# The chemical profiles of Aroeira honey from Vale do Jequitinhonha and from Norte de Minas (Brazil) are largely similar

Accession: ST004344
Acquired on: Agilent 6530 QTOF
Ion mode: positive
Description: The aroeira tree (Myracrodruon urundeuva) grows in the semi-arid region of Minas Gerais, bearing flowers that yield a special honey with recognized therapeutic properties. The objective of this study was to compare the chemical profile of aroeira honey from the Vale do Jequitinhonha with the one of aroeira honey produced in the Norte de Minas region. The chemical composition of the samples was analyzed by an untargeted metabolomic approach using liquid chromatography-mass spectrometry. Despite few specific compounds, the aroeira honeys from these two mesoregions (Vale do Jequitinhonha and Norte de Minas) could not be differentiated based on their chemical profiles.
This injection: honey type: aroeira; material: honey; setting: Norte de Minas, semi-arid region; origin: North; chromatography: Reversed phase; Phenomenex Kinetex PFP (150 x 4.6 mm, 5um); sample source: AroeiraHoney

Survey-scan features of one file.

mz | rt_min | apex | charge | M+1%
148.075 | 10.76 | 1.2e3 | - | -
105.032 | 10.76 | 1.1e3 | - | -
176.069 | 10.77 | 2.9e3 | - | -
128.949 | 10.77 | 2.4e3 | - | -
260.021 | 10.77 | 1.9e3 | - | -
223.095 | 10.77 | 1.5e3 | - | -
103.054 | 10.77 | 1.4e3 | - | -
198.053 | 10.77 | 1.3e3 | - | -
363.132 | 10.78 | 4.1e3 | 1 | 30
158.059 | 10.78 | 3.9e3 | - | -
371.126 | 10.78 | 1.7e3 | - | -
249.139 | 10.78 | 1.1e3 | - | -
473.822 | 10.78 | 9.9e2 | - | -
170.996 | 10.79 | 1.3e3 | - | -
145.077 | 10.80 | 2.3e3 | - | -
353.154 | 10.80 | 1.4e3 | - | -
399.145 | 10.80 | 1.2e3 | - | -
260.089 | 10.80 | 1.1e3 | - | -
159.082 | 10.80 | 1.1e3 | - | -
150.091 | 10.81 | 4.0e3 | - | -
269.135 | 10.81 | 1.1e3 | - | -
653.335 | 10.82 | 2.3e3 | 1 | 46
149.058 | 10.82 | 2.1e3 | - | -
338.161 | 10.82 | 1.8e3 | - | -
109.027 | 10.82 | 1.6e3 | - | -
263.116 | 10.82 | 1.1e3 | - | -
210.123 | 10.82 | 9.8e2 | - | -
149.054 | 10.83 | 2.3e3 | - | -
163.111 | 10.83 | 2.1e3 | - | -
137.095 | 10.83 | 1.8e3 | - | -
271.113 | 10.83 | 1.6e3 | - | -
297.133 | 10.83 | 1.1e3 | - | -
317.118 | 10.83 | 1.1e3 | - | -
287.147 | 10.83 | 1.1e3 | - | -
216.124 | 10.83 | 1.0e3 | - | -
111.081 | 10.84 | 2.5e3 | - | -
177.125 | 10.84 | 2.5e3 | - | -
139.074 | 10.84 | 2.1e3 | - | -
127.038 | 10.84 | 1.2e3 | - | -
135.116 | 10.85 | 1.7e3 | - | -
187.109 | 10.85 | 1.5e3 | - | -
181.120 | 10.85 | 1.3e3 | - | -
241.140 | 10.85 | 1.1e3 | - | -
141.957 | 10.86 | 1.2e3 | - | -
268.113 | 10.86 | 1.2e3 | - | -
194.119 | 10.86 | 1.2e3 | - | -
438.238 | 10.86 | 1.1e3 | - | -
267.112 | 10.86 | 3.5e3 | - | -
261.122 | 10.86 | 1.6e3 | - | -
150.125 | 10.86 | 1.4e3 | - | -
485.226 | 10.86 | 1.2e3 | - | -
108.079 | 10.87 | 2.9e3 | - | -
471.182 | 10.87 | 1.1e3 | - | -
282.124 | 10.87 | 1.0e3 | - | -
245.077 | 10.88 | 1.4e3 | - | -
241.137 | 10.88 | 1.2e3 | - | -
186.147 | 10.88 | 1.0e3 | - | -
341.267 | 10.88 | 1.0e3 | - | -
149.093 | 10.88 | 1.0e3 | - | -
365.115 | 10.89 | 4.3e3 | - | -
217.046 | 10.89 | 1.9e3 | - | -
128.143 | 10.89 | 1.0e3 | - | -
265.107 | 10.90 | 1.6e3 | - | -
325.214 | 10.90 | 1.3e3 | - | -
321.127 | 10.90 | 1.1e3 | - | -
134.892 | 10.90 | 1.1e3 | - | -
439.186 | 10.91 | 2.4e3 | 1 | 46
352.209 | 10.91 | 1.8e3 | - | -
114.091 | 10.91 | 1.6e3 | - | -
195.102 | 10.91 | 1.5e3 | - | -
175.003 | 10.91 | 1.4e3 | - | -
229.133 | 10.91 | 1.4e3 | - | -
365.182 | 10.91 | 1.0e3 | - | -
317.111 | 10.91 | 1.0e3 | - | -
253.103 | 10.91 | 2.0e3 | - | -
363.166 | 10.91 | 1.3e3 | - | -
547.199 | 10.91 | 1.2e3 | - | -
446.795 | 10.91 | 1.0e3 | - | -
347.202 | 10.92 | 3.5e3 | 1 | 22
186.149 | 10.92 | 1.5e3 | - | -
167.106 | 10.92 | 1.5e3 | - | -
257.068 | 10.92 | 1.1e3 | - | -
139.110 | 10.92 | 1.0e3 | - | -
244.122 | 10.92 | 9.9e2 | - | -
318.164 | 10.94 | 3.2e3 | - | -
327.143 | 10.94 | 1.9e3 | - | -
504.302 | 10.94 | 1.6e3 | - | -
372.215 | 10.94 | 1.4e3 | - | -
409.090 | 10.94 | 1.4e3 | - | -
401.175 | 10.94 | 1.2e3 | - | -
239.122 | 10.94 | 1.1e3 | - | -
262.108 | 10.95 | 1.4e3 | - | -
287.143 | 10.95 | 1.2e3 | - | -
351.142 | 10.95 | 1.1e3 | - | -
392.287 | 10.95 | 1.1e3 | - | -
281.066 | 10.95 | 1.0e3 | - | -
326.148 | 10.96 | 2.7e3 | - | -
335.100 | 10.96 | 2.6e3 | - | -
465.226 | 10.96 | 1.5e3 | - | -
193.050 | 10.96 | 1.3e3 | - | -
